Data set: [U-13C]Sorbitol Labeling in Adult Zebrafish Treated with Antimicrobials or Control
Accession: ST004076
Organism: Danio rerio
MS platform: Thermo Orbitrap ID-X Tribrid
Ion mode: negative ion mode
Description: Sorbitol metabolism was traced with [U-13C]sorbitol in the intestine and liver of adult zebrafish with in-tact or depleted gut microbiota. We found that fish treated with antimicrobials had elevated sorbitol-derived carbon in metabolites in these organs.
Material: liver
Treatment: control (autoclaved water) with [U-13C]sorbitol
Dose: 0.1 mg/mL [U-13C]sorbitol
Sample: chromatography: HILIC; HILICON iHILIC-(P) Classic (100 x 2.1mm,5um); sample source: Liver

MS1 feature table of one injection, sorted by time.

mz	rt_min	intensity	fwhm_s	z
117.020	2.04	6.1e3	10	-
248.582	2.04	2.8e3	7	-
892.607	2.04	2.8e3	17	-
211.063	2.04	2.7e3	12	-
99.008	2.04	2.6e3	11	-
241.219	2.04	2.6e3	3	-
180.033	2.05	1.0e4	10	-
105.970	2.05	5.8e3	3	-
68.996	2.05	5.1e3	14	-
218.006	2.05	3.4e3	19	-
189.115	2.05	2.6e3	11	-
514.285	2.06	1.5e4	18	-
121.031	2.06	1.3e4	13	-
87.009	2.06	4.6e3	12	-
116.035	2.06	4.4e3	24	-
85.999	2.06	2.7e3	19	-
199.172	2.07	3.7e3	12	-
271.105	2.07	3.7e3	22	-
171.103	2.08	7.1e4	17	-
156.001	2.08	2.8e4	21	-
120.038	2.08	1.9e4	2	-
112.052	2.08	9.5e3	4	-
211.061	2.08	5.9e3	9	-
101.025	2.08	4.2e3	5	-
169.099	2.08	4.1e3	13	-
389.164	2.08	3.9e3	21	-
174.956	2.08	3.7e3	6	-
105.020	2.08	3.6e3	3	-
524.278	2.08	2.9e3	8	-
116.036	2.08	2.8e3	13	-
790.540	2.09	4.7e4	14	1
143.035	2.09	3.6e4	20	-
788.524	2.09	1.5e4	11	1
531.282	2.09	6.5e3	7	-
83.025	2.09	5.3e3	3	-
787.512	2.09	4.2e3	11	-
746.514	2.09	4.0e3	15	-
776.524	2.09	3.9e3	11	1
816.554	2.09	2.7e3	12	1
180.033	2.10	1.0e4	13	-
814.539	2.10	3.1e3	11	-
127.016	2.10	2.6e3	11	-
201.025	2.10	8.1e3	18	-
765.527	2.10	5.5e3	11	-
146.026	2.10	2.8e3	16	-
202.026	2.10	2.8e3	16	-
88.041	2.10	2.8e3	13	-
241.219	2.10	2.7e3	10	-
185.010	2.11	4.1e3	13	-
75.009	2.11	3.2e3	7	-
169.019	2.11	3.1e3	9	-
267.091	2.11	2.8e3	10	-
236.098	2.11	2.8e3	11	-
762.508	2.12	4.6e4	11	1
141.020	2.12	8.2e3	14	-
185.083	2.12	5.5e3	14	-
248.082	2.12	4.2e3	14	-
786.508	2.13	8.3e3	11	-
147.030	2.13	8.0e3	4	-
128.036	2.13	5.1e3	4	-
223.022	2.13	4.1e3	9	-
102.057	2.13	3.1e3	6	-
239.130	2.13	2.9e3	8	-
99.046	2.13	2.6e3	8	-
151.043	2.14	4.8e4	8	-
352.213	2.14	7.6e3	21	-
766.539	2.14	4.5e3	11	1
242.051	2.14	3.9e3	20	-
742.540	2.14	3.4e3	10	-
154.998	2.15	5.9e3	11	-
744.555	2.15	3.2e3	13	1
193.109	2.16	6.7e3	19	-
279.235	2.16	4.0e3	3	-
80.917	2.16	2.9e3	15	-
151.043	2.17	5.2e4	3	-
119.032	2.17	4.1e3	8	-
120.038	2.18	1.2e4	5	-
156.006	2.18	7.8e3	7	-
390.294	2.18	5.2e3	23	-
716.524	2.18	4.7e3	10	1
166.055	2.18	3.8e3	9	-
379.252	2.19	7.4e3	15	-
115.077	2.19	4.3e3	5	-
130.945	2.19	3.3e3	4	-
417.323	2.20	2.4e4	24	-
179.046	2.20	2.2e4	7	-
240.971	2.20	3.5e3	14	-
243.011	2.21	5.9e3	3	-
87.009	2.21	4.9e3	4	-
232.924	2.21	3.6e3	19	-
151.043	2.22	5.2e4	6	-
116.072	2.22	3.9e3	6	-
119.033	2.22	3.5e3	5	-
337.236	2.22	2.8e3	17	-
179.046	2.23	2.4e4	4	-
102.057	2.23	3.1e3	2	-
205.037	2.23	2.7e3	7	-
269.248	2.23	2.7e3	22	-
141.021	2.24	6.8e3	3	-
155.007	2.24	6.0e3	3	-
